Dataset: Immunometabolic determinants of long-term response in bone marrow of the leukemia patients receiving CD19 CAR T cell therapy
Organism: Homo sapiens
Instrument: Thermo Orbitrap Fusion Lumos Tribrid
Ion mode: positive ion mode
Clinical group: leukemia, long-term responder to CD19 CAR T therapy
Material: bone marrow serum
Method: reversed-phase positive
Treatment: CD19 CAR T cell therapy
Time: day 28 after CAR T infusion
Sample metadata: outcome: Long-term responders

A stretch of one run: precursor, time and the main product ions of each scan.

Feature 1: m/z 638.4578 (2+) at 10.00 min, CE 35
mz <- c(87.0437, 89.0593, 101.0593, 101.0957, 103.0748, 104.1066, 117.0904, 131.1062, 133.0853, 145.1218, 147.1010, 149.5879, 149.5971, 149.6070, 149.6172, 149.6273, 149.6361, 149.6459, 149.6538, 149.6732, 159.1374, 177.1116, 178.2912, 184.0724, 189.1481, 191.1274, 203.1635, 205.1427, 249.1688, 250.1712, 256.6192, 308.2946, 489.0776, 550.0898, 638.4553, 856.0013)
i <- c(1016, 10000, 2739, 1677, 3362, 1203, 1081, 1108, 7256, 2366, 3521, 1207, 2450, 4023, 4673, 2981, 1453, 917, 887, 790, 6172, 2124, 1531, 1696, 1078, 2274, 2308, 1167, 764, 770, 752, 781, 734, 754, 1835, 746)

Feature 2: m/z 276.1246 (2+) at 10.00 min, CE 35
mz <- c(61.8582, 63.8623, 80.8393, 81.0695, 83.0854, 86.0964, 91.8922, 95.0853, 104.1066, 105.0333, 111.0439, 111.0800, 113.9633, 124.9997, 125.0959, 135.1167, 153.0906, 167.0225, 171.1013, 178.2802, 178.2888, 181.0857, 184.0731, 203.0537, 234.9463, 235.1559, 235.1687, 240.0990, 241.1071, 253.0515, 259.0003, 276.1230, 315.0280, 334.4509, 428.8304, 469.3835)
i <- c(1501, 1447, 1542, 2080, 1775, 2539, 1476, 2549, 1864, 1846, 1497, 4133, 1736, 1764, 2815, 1519, 2246, 2642, 3076, 2028, 10000, 1471, 4534, 1670, 1573, 1444, 6401, 6597, 2729, 1730, 1808, 1541, 2015, 1511, 1829, 1428)

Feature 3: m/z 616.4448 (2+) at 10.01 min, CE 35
mz <- c(87.0437, 87.0802, 89.0593, 101.0593, 101.0956, 103.0749, 104.1068, 115.1114, 129.0903, 131.1063, 133.0854, 145.1219, 147.1011, 159.1374, 177.1119, 178.2875, 188.0913, 189.1480, 191.1270, 203.1637, 205.1427, 217.1796, 219.1590, 226.0130, 249.1694, 263.7006, 278.7052, 285.7130, 313.2731, 514.2913, 532.3019, 598.3360, 607.9325, 616.4440, 716.1725, 825.5317)
i <- c(1696, 801, 10000, 1807, 1775, 3459, 1190, 737, 759, 1782, 5557, 3909, 2542, 4758, 1616, 1555, 797, 1500, 2200, 2888, 1554, 663, 690, 672, 845, 959, 873, 849, 3638, 709, 1653, 1117, 809, 2698, 641, 714)

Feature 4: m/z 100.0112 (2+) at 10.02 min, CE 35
mz <- c(42.0337, 43.0177, 43.9245, 44.0129, 44.0210, 44.0493, 50.0541, 52.4046, 55.0177, 55.0540, 57.0571, 58.0286, 58.0649, 58.8832, 60.1602, 61.0102, 61.1715, 68.1521, 68.2007, 68.7044, 72.0441, 72.0462, 72.0805, 75.0258, 77.0415, 78.1064, 79.6020, 82.0649, 83.0852, 90.4795, 93.0365, 95.0602, 143.5928, 148.6499, 175.4519, 178.2862)
i <- c(1728, 5143, 594, 2024, 1070, 1909, 645, 708, 1386, 10000, 1116, 1443, 1610, 708, 638, 985, 655, 798, 669, 575, 1235, 715, 4420, 849, 1544, 667, 668, 1033, 1273, 693, 1073, 699, 752, 752, 794, 1443)

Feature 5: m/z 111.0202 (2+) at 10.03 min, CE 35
mz <- c(42.0337, 58.9324, 75.9351, 79.4975, 85.9433, 88.5030, 91.0055, 93.9457, 97.5082, 100.0109, 115.9638, 116.9617, 134.9723, 157.9883, 178.2909)
i <- c(4524, 436, 1548, 385, 375, 10000, 337, 444, 3743, 9609, 332, 9893, 5400, 2737, 424)

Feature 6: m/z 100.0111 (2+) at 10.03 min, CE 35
mz <- c(42.0337, 43.0177, 44.0130, 55.0540, 59.0601, 60.0442, 72.0805, 178.2919)
i <- c(1416, 6025, 325, 1879, 4346, 10000, 672, 463)

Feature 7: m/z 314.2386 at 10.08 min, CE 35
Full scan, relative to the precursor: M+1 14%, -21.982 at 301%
mz <- c(69.0698, 79.0539, 86.0961, 96.9036, 104.1067, 124.9995, 297.9305, 297.9858, 314.2379)
i <- c(646, 950, 1161, 611, 820, 876, 751, 707, 10000)

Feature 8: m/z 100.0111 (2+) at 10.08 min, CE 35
mz <- c(42.0337, 43.0177, 44.0130, 44.0493, 49.9145, 55.0176, 55.0540, 56.0493, 57.0572, 57.0696, 58.0286, 58.0649, 59.1639, 61.0102, 69.4409, 70.0648, 71.0041, 72.0441, 72.0805, 75.0256, 77.0414, 82.8180, 83.0853, 92.4820, 138.9208, 150.1638, 185.5012)
i <- c(1468, 4357, 1562, 2255, 599, 1474, 10000, 896, 600, 868, 1249, 1056, 683, 729, 593, 602, 569, 1521, 4939, 787, 757, 671, 1672, 599, 601, 640, 660)

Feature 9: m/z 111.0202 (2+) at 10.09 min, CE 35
mz <- c(42.0336, 58.9324, 75.9351, 88.5028, 97.5081, 100.0108, 116.9615, 134.9720, 157.9880, 178.2904)
i <- c(3159, 435, 1450, 10000, 2642, 4995, 7500, 1923, 809, 357)

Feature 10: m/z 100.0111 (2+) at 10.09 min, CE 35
mz <- c(42.0337, 43.0177, 44.0493, 55.0540, 59.0601, 60.0441, 72.0805, 178.2836, 178.2935)
i <- c(1274, 5205, 357, 1624, 4087, 10000, 679, 539, 437)

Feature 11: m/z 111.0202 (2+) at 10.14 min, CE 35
mz <- c(42.0337, 58.9325, 75.9352, 79.4975, 88.5030, 91.0054, 93.9457, 97.5082, 100.0109, 116.9617, 134.9723, 157.9883)
i <- c(4006, 436, 1875, 313, 8486, 307, 548, 3645, 8613, 10000, 5288, 2749)

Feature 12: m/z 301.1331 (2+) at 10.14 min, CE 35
mz <- c(67.0541, 79.0541, 81.0698, 86.0963, 91.0541, 93.0697, 95.0854, 104.1068, 105.0697, 119.0853, 124.9996, 131.0000, 140.9843, 141.9823, 143.0000, 154.9901, 155.0000, 155.9979, 157.0157, 163.0153, 166.9999, 169.0155, 178.2848, 181.0261, 184.0732, 185.0765, 235.0367, 240.0995, 255.9541, 256.0942, 258.1101, 259.0013, 292.1273, 292.6289, 294.1103, 315.0280)
i <- c(593, 532, 556, 5527, 997, 466, 451, 5752, 760, 453, 2598, 717, 880, 804, 445, 443, 796, 477, 561, 1030, 540, 632, 506, 653, 10000, 470, 651, 3523, 493, 503, 527, 778, 2311, 830, 1870, 701)
